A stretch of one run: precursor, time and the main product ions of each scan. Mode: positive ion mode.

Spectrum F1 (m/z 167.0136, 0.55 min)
84.9602 999
102.9695 240
143.4851 55

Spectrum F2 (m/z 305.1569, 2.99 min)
245.8979 74
251.9129 57
260.9114 62
263.9043 431
265.9064 58
269.9261 92
270.9254 53
305.1562 999

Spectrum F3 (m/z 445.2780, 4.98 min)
347.8632 50
368.8772 54
445.2780 999

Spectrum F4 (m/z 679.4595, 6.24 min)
679.4600 999

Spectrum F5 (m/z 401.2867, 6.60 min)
115.9641 48
296.2941 121
399.3109 45
401.2880 999

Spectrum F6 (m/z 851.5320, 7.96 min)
309.2815 37
807.9996 34
851.5331 999

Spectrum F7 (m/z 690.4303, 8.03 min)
158.9653 39
577.3298 35
690.4290 999

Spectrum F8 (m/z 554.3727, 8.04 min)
87.0448 33
133.0833 34
554.3734 999

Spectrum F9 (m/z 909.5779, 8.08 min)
87.0444 31
906.6201 12
909.5786 999

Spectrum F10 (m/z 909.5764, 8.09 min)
87.0407 20
906.6393 20
909.5775 999

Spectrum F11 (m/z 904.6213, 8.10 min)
87.0439 999
203.1275 377
309.2730 110
904.6265 331

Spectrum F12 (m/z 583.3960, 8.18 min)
309.2841 22
580.3521 111
580.8535 70
581.3635 46
583.3954 999

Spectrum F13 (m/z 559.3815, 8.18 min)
184.8867 59
559.3835 999

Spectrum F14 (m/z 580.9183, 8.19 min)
117.0915 171
184.8901 235
309.2784 999
310.2852 316

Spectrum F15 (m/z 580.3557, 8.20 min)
90.9782 26
309.2805 312
310.2811 103
580.3558 999

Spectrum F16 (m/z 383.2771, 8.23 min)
184.8915 67
381.3218 42
383.2788 999

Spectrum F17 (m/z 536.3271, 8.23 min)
282.2812 39
283.2691 44
309.2762 199
310.2770 69
536.3264 999

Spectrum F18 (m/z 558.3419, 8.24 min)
89.0604 95
309.2794 999
310.2803 195
558.3420 754

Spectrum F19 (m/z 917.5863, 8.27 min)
133.0861 44
309.2801 209
310.2845 81
917.5846 999

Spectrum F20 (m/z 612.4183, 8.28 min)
117.0908 53
175.1297 26
233.1764 33
612.4162 999

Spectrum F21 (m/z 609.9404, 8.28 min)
117.0903 999
175.1330 350
233.1755 492
309.2859 537

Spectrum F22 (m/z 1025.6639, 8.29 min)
87.0440 59
133.0851 22
203.1289 31
309.2794 22
1021.7049 38
1022.7076 36
1025.6655 999

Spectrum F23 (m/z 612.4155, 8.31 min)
81.0314 22
90.9780 25
117.0914 67
175.1328 41
309.2785 30
505.3277 27
612.4182 999

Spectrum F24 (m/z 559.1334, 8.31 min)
87.0456 69
184.8877 44
223.0628 148
224.0659 105
225.0513 174
226.0538 49
227.0414 46
285.0092 89
286.0120 49
287.0099 115
299.0667 88
300.0634 91
301.0601 83
355.0725 90
356.0735 76
357.0690 259
358.0736 76
359.0625 54
371.0919 37
373.1060 44
557.3620 47
559.1346 999

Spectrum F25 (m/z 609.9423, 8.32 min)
117.0927 352
233.1806 180
309.2783 999

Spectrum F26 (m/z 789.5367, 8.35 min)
309.2848 65
786.4971 59
787.5186 86
789.5372 999

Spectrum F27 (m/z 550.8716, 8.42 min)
87.0449 999
223.0704 256
309.2817 191
355.0763 208
530.3395 260

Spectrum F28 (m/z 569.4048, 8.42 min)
226.9522 28
567.3804 56
569.4050 999

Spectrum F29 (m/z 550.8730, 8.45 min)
87.0455 999
530.3415 272

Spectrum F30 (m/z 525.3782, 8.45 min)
158.9651 47
509.3505 102
523.3614 141
525.3787 999

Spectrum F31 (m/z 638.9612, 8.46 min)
117.0912 999
158.9650 524
175.1339 784
186.1258 546
309.2817 524

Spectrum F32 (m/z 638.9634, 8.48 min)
175.1352 694
309.2882 999

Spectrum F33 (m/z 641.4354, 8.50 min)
117.0924 72
311.2990 40
641.4390 999

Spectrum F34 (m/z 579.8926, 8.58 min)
87.0449 999
90.9782 107
117.0936 117
203.1300 128
559.3677 331
559.8745 179

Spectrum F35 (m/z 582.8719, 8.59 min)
87.0449 181
184.8910 46
203.1266 50
311.3065 42
509.3449 38
559.3638 106
559.8687 75
582.8716 999

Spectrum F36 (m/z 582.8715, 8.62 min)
87.0440 258
311.2948 66
559.3680 83
559.8704 69
582.8730 999

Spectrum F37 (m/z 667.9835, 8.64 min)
117.0910 468
175.1359 395
233.1762 412
622.0348 999

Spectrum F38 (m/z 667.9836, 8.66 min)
117.0913 704
175.1311 288
176.1372 344
622.0287 999

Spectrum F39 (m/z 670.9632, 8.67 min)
87.0467 46
117.0915 47
669.4473 78
670.9630 999

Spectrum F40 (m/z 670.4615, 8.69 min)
175.1355 64
670.4616 999

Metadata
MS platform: maXis
Study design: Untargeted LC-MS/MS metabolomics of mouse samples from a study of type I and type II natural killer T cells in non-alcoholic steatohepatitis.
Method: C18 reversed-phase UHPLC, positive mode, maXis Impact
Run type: blank
Data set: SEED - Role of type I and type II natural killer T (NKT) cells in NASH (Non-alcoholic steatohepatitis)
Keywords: metabolomics, Non-alcoholic steatohepatitis
